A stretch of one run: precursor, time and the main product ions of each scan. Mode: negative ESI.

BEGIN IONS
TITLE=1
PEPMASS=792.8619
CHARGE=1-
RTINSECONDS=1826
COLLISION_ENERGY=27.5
91.9732 89
112.9873 100
123.8424 34
248.9610 73
251.0372 37
351.4175 45
613.3563 40
614.5096 45
631.3026 40
END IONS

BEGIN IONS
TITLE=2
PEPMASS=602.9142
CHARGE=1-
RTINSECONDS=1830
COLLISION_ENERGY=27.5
91.9717 32
91.9770 100
112.9874 56
147.8878 31
286.3444 32
357.9625 29
363.9918 31
END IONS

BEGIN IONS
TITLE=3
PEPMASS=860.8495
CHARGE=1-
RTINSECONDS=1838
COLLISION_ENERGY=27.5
76.9533 22
91.9759 100
112.9873 42
185.8000 23
248.9609 51
668.2111 24
813.8873 25
END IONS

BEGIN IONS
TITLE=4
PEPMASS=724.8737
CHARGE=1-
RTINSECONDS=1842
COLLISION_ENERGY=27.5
91.9758 100
107.1355 27
112.9874 33
180.9737 27
251.7562 27
386.9648 26
523.4661 28
END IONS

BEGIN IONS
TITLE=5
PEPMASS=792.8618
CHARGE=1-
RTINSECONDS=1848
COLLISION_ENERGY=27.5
58.0083 25
91.9717 50
91.9778 100
112.9872 50
113.1168 28
180.9739 31
248.9615 47
255.0935 34
777.3538 33
END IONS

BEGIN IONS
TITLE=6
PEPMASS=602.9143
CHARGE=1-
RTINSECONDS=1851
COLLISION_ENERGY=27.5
91.9720 93
91.9775 100
103.1372 46
112.9870 80
191.9939 44
230.1466 51
279.6891 51
END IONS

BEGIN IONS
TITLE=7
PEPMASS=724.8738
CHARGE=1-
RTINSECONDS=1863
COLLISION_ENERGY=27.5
91.9709 29
91.9763 100
112.9872 65
113.9863 27
167.0161 24
248.9618 39
267.2935 26
499.4776 25
505.7593 29
END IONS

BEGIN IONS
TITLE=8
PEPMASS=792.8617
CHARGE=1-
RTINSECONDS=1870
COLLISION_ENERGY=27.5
91.9757 100
112.9869 59
180.9734 37
214.7825 29
566.4171 38
649.8484 27
END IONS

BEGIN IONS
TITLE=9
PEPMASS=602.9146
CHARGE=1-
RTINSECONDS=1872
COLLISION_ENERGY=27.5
80.0920 52
86.0451 56
91.9737 100
91.9787 66
224.1699 47
407.4686 57
END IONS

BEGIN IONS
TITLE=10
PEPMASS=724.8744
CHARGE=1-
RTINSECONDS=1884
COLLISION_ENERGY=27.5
86.9816 37
91.9737 100
112.9871 56
114.9529 36
218.1134 31
248.9599 45
428.2493 32
472.7667 34
498.2936 34
695.5594 38
END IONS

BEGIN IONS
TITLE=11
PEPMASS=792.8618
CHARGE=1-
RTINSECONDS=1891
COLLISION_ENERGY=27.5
91.9747 100
112.9873 36
174.7874 21
184.7947 23
229.2494 21
245.9404 22
248.9604 53
END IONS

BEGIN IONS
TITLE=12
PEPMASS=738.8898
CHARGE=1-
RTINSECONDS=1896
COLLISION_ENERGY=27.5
91.9733 100
112.9877 60
128.9111 44
277.0411 44
315.0779 40
470.9074 45
END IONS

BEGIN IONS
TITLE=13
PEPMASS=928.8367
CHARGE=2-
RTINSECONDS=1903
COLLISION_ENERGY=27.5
141.8974 11
166.4872 13
180.9745 12
194.7633 12
194.9455 15
195.3344 14
196.1712 13
247.8880 15
248.9608 98
294.1612 16
316.9493 100
393.8924 18
399.3949 20
1167.0870 24
END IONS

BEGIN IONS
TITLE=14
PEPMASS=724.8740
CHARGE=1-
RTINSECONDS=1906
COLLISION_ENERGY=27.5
51.0686 39
68.9506 46
91.9737 100
91.9787 75
112.9875 59
248.9613 74
365.2868 61
535.6469 51
END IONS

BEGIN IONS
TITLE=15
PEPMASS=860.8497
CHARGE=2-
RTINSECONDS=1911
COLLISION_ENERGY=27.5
153.0220 16
168.3866 20
180.9740 40
192.4881 20
248.9605 100
283.8421 22
298.8933 23
300.2376 24
316.9475 87
384.9373 27
386.1229 23
512.1244 24
624.8331 30
1092.5577 31
END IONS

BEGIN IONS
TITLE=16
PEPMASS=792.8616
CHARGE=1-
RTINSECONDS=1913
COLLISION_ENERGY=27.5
61.0171 38
91.9722 65
91.9782 64
112.9872 63
166.8544 35
175.0486 35
219.9870 35
248.9611 100
275.9571 42
490.7374 40
602.8420 37
622.7114 40
END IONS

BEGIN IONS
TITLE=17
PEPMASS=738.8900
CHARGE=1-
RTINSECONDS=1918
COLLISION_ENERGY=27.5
63.9074 30
88.1099 40
91.9732 100
198.8777 33
226.1280 41
404.4048 39
END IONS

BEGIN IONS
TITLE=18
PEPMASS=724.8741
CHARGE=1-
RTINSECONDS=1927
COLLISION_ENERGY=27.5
91.1293 26
91.8735 28
91.9753 100
112.9873 49
130.1200 23
164.0252 24
216.2477 30
248.9604 44
270.8063 27
339.1415 28
511.1582 27
553.4313 26
606.0745 30
611.9673 34
END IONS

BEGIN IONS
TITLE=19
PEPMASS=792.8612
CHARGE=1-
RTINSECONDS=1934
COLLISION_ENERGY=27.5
59.9070 22
65.9085 23
91.9737 100
99.0619 25
112.9875 57
139.1551 27
146.9350 22
248.9612 64
262.1177 31
423.3788 32
429.2608 25
441.8755 30
467.2475 25
760.2479 29
END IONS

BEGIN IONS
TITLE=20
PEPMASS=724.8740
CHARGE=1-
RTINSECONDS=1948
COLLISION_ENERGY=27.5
58.9837 21
91.9758 100
112.9871 39
275.3080 32
714.5952 31
END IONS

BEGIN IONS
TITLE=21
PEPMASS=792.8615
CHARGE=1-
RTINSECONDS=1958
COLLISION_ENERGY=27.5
91.0054 39
91.9745 84
112.9876 79
180.9750 58
248.9610 100
353.8617 45
410.3683 45
461.2719 42
463.3651 44
478.9312 44
515.2711 46
528.1281 49
END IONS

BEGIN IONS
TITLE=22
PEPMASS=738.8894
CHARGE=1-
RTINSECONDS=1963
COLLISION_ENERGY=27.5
57.8952 20
91.9765 100
100.0784 23
112.9865 30
163.0863 24
191.1294 24
393.9862 33
454.1735 28
600.7164 27
END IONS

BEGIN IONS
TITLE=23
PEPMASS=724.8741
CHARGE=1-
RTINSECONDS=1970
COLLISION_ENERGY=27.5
53.9374 17
64.9864 19
73.0944 24
79.0727 21
91.9752 100
112.9874 31
180.9743 26
181.0339 24
248.9608 33
316.9106 23
382.3154 27
449.4839 25
565.3704 25
END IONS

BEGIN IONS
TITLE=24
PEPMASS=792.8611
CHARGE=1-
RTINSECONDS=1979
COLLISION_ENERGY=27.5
91.9717 57
91.9771 100
112.9873 84
173.8449 35
192.1480 37
229.2698 37
248.9606 89
299.0255 39
581.8717 53
625.0464 44
639.6454 47
END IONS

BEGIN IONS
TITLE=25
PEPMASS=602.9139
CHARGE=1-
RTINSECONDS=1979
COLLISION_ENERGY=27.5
56.2162 38
91.9775 100
95.7528 49
112.9875 71
128.5686 48
255.7390 49
END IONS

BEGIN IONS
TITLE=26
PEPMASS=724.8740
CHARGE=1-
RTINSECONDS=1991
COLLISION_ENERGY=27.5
91.9724 100
105.8542 38
112.9874 50
129.8422 40
248.9613 79
371.7894 38
END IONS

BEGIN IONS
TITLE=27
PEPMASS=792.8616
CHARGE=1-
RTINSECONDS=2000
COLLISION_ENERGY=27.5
60.9732 23
91.8736 30
91.9716 29
91.9766 100
95.8539 27
112.9875 42
248.9605 38
266.0766 31
468.8413 30
475.8817 33
END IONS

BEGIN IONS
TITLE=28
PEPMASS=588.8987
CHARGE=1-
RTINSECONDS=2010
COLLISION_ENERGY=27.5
73.1043 21
91.9727 41
91.9777 48
112.9870 100
125.1130 21
248.9612 47
359.3093 25
418.4134 27
END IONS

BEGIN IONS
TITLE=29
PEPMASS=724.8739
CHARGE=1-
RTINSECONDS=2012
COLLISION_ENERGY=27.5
51.0196 23
91.9777 100
112.9879 70
149.9978 35
180.9748 46
406.8847 33
712.9820 46
END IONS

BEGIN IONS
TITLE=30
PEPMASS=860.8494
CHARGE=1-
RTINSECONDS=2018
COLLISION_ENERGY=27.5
91.9730 57
112.9871 51
180.9736 31
184.0151 27
236.9368 24
248.9605 100
316.9488 37
345.7443 27
415.2698 32
505.9599 28
547.4564 32
END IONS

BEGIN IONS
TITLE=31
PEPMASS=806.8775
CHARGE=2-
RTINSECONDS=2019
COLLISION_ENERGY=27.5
112.9876 49
119.9736 41
148.2479 42
248.9620 100
262.9760 80
582.3911 62
END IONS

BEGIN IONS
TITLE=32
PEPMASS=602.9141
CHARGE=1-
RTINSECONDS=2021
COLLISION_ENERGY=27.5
84.0012 28
91.9764 100
158.1844 30
161.0095 34
167.8478 29
287.0983 31
306.8966 29
424.7937 33
END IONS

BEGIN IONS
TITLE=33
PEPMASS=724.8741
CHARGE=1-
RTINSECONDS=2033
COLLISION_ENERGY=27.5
81.9806 26
91.9761 100
112.9873 29
131.0854 29
143.1130 30
248.9604 42
288.2466 33
396.2102 28
703.4829 35
END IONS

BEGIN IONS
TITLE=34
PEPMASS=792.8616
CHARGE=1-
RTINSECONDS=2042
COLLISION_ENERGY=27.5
55.9541 30
56.0770 28
66.9932 30
91.9750 100
112.9874 57
248.9620 56
271.7868 31
292.0001 35
313.9322 43
END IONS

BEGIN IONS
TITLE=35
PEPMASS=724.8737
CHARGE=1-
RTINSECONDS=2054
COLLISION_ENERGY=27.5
69.9145 32
91.9772 100
111.9242 32
112.9871 61
146.0475 40
165.1667 32
180.9732 51
248.9605 44
416.7359 33
556.7338 37
END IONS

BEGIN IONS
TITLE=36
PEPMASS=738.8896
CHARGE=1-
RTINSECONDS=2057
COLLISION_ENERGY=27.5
91.9739 100
131.0757 26
158.8371 26
525.9583 35
END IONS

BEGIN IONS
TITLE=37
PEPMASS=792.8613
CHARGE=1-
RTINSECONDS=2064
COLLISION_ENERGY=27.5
85.0262 25
91.9758 100
112.9871 51
134.1769 27
180.9751 48
248.9593 56
279.9045 35
477.9675 31
596.4307 36
END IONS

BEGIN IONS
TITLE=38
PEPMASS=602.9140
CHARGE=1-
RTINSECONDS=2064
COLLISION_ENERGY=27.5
91.9742 100
107.9102 41
112.9870 72
191.2372 41
231.1999 48
239.8094 42
257.0877 42
374.1510 49
374.4492 46
END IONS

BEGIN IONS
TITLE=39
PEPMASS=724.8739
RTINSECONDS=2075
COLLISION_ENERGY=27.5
69.9670 25
91.9760 100
99.0527 25
100.0972 24
112.9872 43
113.8482 27
210.9009 37
248.9599 42
707.7851 38
END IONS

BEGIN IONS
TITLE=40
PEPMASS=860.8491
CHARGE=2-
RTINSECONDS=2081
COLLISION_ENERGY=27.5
158.5061 19
178.5585 22
248.9608 100
251.3405 24
316.9476 98
318.4896 26
354.2403 23
386.7271 24
774.8212 33
788.5593 32
1264.8945 33
1462.6300 33
END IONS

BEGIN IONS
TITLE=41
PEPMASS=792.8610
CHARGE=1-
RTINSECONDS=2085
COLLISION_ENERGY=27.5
63.9066 34
71.9091 32
91.9765 100
112.9874 64
148.9673 31
152.1779 29
206.9570 41
248.9619 97
424.8709 45
END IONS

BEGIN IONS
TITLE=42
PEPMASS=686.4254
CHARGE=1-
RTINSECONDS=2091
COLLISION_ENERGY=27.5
56.9080 30
91.9733 100
116.0894 29
144.1328 33
203.9883 33
225.7440 37
254.7525 31
553.4563 64
597.4352 64
END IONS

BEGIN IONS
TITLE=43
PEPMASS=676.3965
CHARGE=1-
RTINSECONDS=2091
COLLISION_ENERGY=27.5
91.9771 91
584.5046 32
587.4089 100
589.7770 34
618.3882 48
631.4038 65
END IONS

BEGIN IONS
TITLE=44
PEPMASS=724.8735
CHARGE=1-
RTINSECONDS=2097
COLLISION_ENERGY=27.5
56.9213 28
69.1004 31
91.9719 57
91.9771 100
112.9874 68
130.9930 31
248.9630 35
254.7295 33
320.1405 30
371.6656 30
460.7294 37
END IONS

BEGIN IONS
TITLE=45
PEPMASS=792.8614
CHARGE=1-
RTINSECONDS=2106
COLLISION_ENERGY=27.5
91.9728 69
91.9783 98
98.8722 42
112.9867 100
248.9600 52
286.8096 44
355.1728 41
385.1572 51
441.8578 51
END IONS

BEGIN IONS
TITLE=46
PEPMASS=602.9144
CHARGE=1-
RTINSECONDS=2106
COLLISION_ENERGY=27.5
64.0317 24
80.9617 25
84.0086 25
91.9753 100
97.1206 28
112.9875 62
311.8089 31
472.4468 33
END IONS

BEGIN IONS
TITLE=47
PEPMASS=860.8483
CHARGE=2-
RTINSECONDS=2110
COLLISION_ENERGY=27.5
180.9740 27
239.5145 19
248.9621 100
316.9487 94
384.9359 34
722.4590 31
968.0013 36
1408.7736 39
END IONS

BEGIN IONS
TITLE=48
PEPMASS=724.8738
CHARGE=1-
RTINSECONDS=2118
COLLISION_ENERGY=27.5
90.9624 25
91.9736 100
101.8644 25
102.8633 24
109.9444 28
112.9872 41
180.9748 31
248.9619 49
717.6702 29
END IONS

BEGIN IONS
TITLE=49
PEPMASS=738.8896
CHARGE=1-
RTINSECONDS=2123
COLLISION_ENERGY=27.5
66.9206 24
91.9741 100
91.9790 26
112.9870 50
END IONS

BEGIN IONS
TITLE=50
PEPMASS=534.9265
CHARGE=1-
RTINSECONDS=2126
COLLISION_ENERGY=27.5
63.9940 35
79.9467 38
87.9758 40
91.9736 100
112.9868 73
262.0716 46
266.0215 45
400.3477 46
END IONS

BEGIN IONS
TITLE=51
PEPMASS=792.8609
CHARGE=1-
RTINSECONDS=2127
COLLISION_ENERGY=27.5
91.9721 54
91.9772 100
112.9869 64
161.0416 44
180.9727 48
183.1174 47
246.7400 42
248.9586 79
589.6354 50
788.9941 47
END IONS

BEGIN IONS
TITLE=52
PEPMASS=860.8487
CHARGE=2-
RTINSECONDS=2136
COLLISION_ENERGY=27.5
141.3702 12
147.8243 13
168.8188 14
175.0359 13
180.9738 21
181.6106 14
248.9605 100
316.9474 80
384.9354 20
398.6206 21
603.3162 20
715.4204 22
1540.8743 27
END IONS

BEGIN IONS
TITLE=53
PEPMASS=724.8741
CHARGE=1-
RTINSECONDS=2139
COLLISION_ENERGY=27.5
72.1005 26
79.0353 27
91.9726 100
91.9789 58
112.9867 53
113.9894 31
115.9804 29
368.1232 31
578.7395 40
600.1821 40
660.1461 34
665.7319 40
END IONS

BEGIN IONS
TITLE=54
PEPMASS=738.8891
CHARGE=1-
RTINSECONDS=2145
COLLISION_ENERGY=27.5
76.0116 25
91.9711 38
91.9765 100
112.9870 28
180.9751 27
629.8238 34
END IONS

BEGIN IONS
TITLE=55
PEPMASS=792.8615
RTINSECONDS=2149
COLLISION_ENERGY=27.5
65.9022 31
75.9895 35
91.9774 82
112.9870 95
180.9742 44
248.9608 100
278.7285 49
285.9537 47
468.2835 47
560.9746 49
586.1836 45
END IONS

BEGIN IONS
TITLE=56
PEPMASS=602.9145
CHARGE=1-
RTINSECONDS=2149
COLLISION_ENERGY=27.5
64.0919 29
75.1051 29
91.9754 100
112.9871 68
198.0773 37
336.2166 36
531.2385 40
579.4431 37
580.0014 39
END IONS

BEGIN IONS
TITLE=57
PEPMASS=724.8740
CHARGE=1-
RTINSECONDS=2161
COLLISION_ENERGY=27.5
91.9717 35
91.9768 100
93.9872 33
101.0756 28
110.0783 27
110.1166 27
112.9874 37
172.0628 30
180.9749 32
184.0950 31
407.1743 30
479.8672 32
511.2211 30
622.1542 37
END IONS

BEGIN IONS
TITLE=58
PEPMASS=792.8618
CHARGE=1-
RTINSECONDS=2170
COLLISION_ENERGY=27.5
91.9722 35
91.9771 83
112.9875 70
169.9342 31
248.9603 100
334.7788 38
642.4974 36
667.6373 39
END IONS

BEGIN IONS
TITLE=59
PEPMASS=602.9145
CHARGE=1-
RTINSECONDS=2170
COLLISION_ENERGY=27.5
74.0646 40
91.9728 95
91.9781 100
102.9652 48
112.9869 70
140.9125 47
142.9346 52
175.0899 48
176.1855 44
190.1462 47
561.3832 47
END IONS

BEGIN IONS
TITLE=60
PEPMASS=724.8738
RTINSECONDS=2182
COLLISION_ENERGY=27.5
88.9981 27
91.9737 100
112.9870 88
248.9604 39
481.8719 38
665.3706 35
END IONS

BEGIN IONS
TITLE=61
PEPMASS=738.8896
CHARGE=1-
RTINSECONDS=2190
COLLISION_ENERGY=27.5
91.9715 30
91.9767 100
112.9872 48
127.9052 30
143.9474 27
165.9155 27
245.7357 29
270.1195 26
331.7483 28
END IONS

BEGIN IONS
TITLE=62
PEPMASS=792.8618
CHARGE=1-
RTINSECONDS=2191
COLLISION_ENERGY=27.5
91.9739 100
91.9791 54
197.0486 51
248.9610 92
316.9449 61
361.7728 43
769.2410 49
END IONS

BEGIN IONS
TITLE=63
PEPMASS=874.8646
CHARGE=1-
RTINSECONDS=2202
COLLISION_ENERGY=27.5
91.9750 100
112.9873 66
121.1583 21
171.1543 21
248.9612 46
262.9734 33
305.9596 21
456.0014 24
731.6437 23
END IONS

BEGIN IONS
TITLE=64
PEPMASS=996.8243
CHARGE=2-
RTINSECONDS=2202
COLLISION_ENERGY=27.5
180.9743 20
224.9296 8
231.8837 8
248.9600 91
258.7052 8
316.9468 100
384.9342 59
430.7926 9
452.9231 37
520.9109 29
714.4569 10
764.0245 9
END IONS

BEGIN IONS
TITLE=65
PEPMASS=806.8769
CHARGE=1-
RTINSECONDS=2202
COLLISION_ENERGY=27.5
75.9591 24
80.0253 21
91.9760 100
112.9874 62
248.9613 57
281.8573 27
374.0989 29
516.5260 29
621.6202 27
END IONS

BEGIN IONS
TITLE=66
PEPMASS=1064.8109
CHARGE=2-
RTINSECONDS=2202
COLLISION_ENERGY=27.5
180.9742 13
248.9607 92
316.9473 100
377.7679 10
380.8781 10
384.9373 58
452.9242 38
502.9384 11
520.9114 33
538.7518 10
593.7628 12
659.0341 12
1314.1228 12
END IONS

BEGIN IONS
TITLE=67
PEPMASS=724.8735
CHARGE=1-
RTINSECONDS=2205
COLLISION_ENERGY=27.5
54.9719 17
86.0322 18
91.9765 73
112.9871 100
136.1073 21
180.9741 31
248.9605 52
271.7928 24
287.1233 20
END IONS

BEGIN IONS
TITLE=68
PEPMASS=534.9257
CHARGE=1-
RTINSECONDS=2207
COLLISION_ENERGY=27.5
51.3587 51
51.5534 59
51.6879 59
61.7086 52
91.9729 100
91.9779 83
116.6835 57
183.7441 53
190.5513 57
205.0870 60
END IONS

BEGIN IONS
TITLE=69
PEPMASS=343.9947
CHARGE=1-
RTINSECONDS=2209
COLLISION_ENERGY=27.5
62.9421 20
91.9752 40
112.8948 21
140.9708 23
256.0161 43
300.0048 100
343.9951 56
END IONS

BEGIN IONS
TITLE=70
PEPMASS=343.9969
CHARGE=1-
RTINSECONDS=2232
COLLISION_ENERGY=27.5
55.0685 13
71.0463 13
91.9733 19
103.9214 17
256.0152 53
300.0055 100
343.9964 68
END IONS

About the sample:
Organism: Mus musculus
Mass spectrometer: Thermo Q Exactive Orbitrap
Medium: high-fat diet
Treatment: vehicle
Material: blood plasma
Sample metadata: chromatography: Reversed phase; Thermo Acclaim C30 (150 x 2.1mm,3um); diet: HFD
Dataset: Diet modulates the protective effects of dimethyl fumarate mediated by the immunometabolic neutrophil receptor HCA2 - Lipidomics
